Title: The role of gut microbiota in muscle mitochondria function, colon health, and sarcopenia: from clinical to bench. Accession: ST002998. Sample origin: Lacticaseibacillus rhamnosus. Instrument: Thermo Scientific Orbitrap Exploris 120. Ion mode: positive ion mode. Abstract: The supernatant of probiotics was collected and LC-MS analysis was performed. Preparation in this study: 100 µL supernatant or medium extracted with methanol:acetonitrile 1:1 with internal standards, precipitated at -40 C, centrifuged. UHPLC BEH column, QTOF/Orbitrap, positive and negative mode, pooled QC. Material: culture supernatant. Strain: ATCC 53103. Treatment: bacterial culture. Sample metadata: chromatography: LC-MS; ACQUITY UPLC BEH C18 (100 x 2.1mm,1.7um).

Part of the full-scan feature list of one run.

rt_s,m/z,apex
247,178.1,5.4e5
247,258.1,3.3e6
247,243.1,2.5e6
247,191.1,1.9e6
247,717.9,1.3e6
247,667.4,1.3e6
247,361.2,1.0e6
247,718.4,9.5e5
247,235.1,9.5e5
247,403.2,8.8e5
247,421.2,6.7e5
247,337.2,6.7e5
248,244.1,4.4e6
248,558.3,3.4e6
248,724.4,3.2e6
248,568.3,2.4e6
248,724.9,2.4e6
248,600.3,2.3e6
248,373.2,1.3e6
248,517.2,1.0e6
248,411.2,1.0e6
248,382.7,9.9e5
248,348.1,9.2e5
248,707.8,7.9e5
248,634.8,7.6e5
248,780.9,5.4e5
248,332.2,5.2e5
249,329.2,7.6e6
249,574.2,4.8e6
249,764.4,3.2e6
249,572.3,3.0e6
249,572.8,2.0e6
249,446.2,1.8e6
249,247.1,1.1e6
249,435.2,1.1e6
249,532.8,7.7e5
249,477.2,7.6e5
249,686.3,7.5e5
249,716.3,7.5e5
249,403.7,7.4e5
249,458.2,7.4e5
249,289.1,7.2e5
249,787.4,6.6e5
249,671.3,6.5e5
249,1143.6,6.4e5
249,435.7,6.0e5
249,504.2,5.9e5
249,716.8,5.6e5
249,708.4,5.4e5
249,649.8,5.2e5
249,537.3,5.1e5
249,843.4,4.8e5
249,584.3,2.5e6
249,440.2,1.8e6
249,879.4,1.6e6
249,386.2,1.4e6
249,761.3,1.3e6
249,713.4,1.3e6
249,772.9,1.2e6
249,440.7,9.1e5
249,630.3,8.6e5
249,583.3,8.2e5
249,395.7,7.2e5
249,869.5,6.1e5
249,801.9,5.7e5
249,509.3,5.7e5
249,583.8,5.4e5
249,853.4,4.9e5
250,801.4,1.9e6
250,543.2,1.8e6
250,372.2,1.6e6
250,773.4,9.1e5
250,761.8,7.8e5
250,221.6,6.9e5
250,565.2,5.2e5
250,465.3,5.0e5
250,305.2,4.8e5
250,821.5,4.7e5
250,362.2,4.6e5
251,324.1,2.5e6
251,420.2,1.4e6
251,415.2,1.0e6
251,112.1,6.9e5
251,445.2,6.5e5
251,540.8,6.4e5
251,272.1,5.7e5
251,994.5,5.7e5
251,647.3,5.0e5
251,582.3,5.7e6
251,661.3,5.3e6
251,683.3,2.1e6
251,625.8,1.4e6
251,499.1,1.2e6
251,1022.5,9.6e5
251,574.8,8.6e5
251,592.8,7.3e5
251,306.2,7.2e5
251,489.3,6.8e5
251,576.3,6.4e5
251,618.8,5.7e5
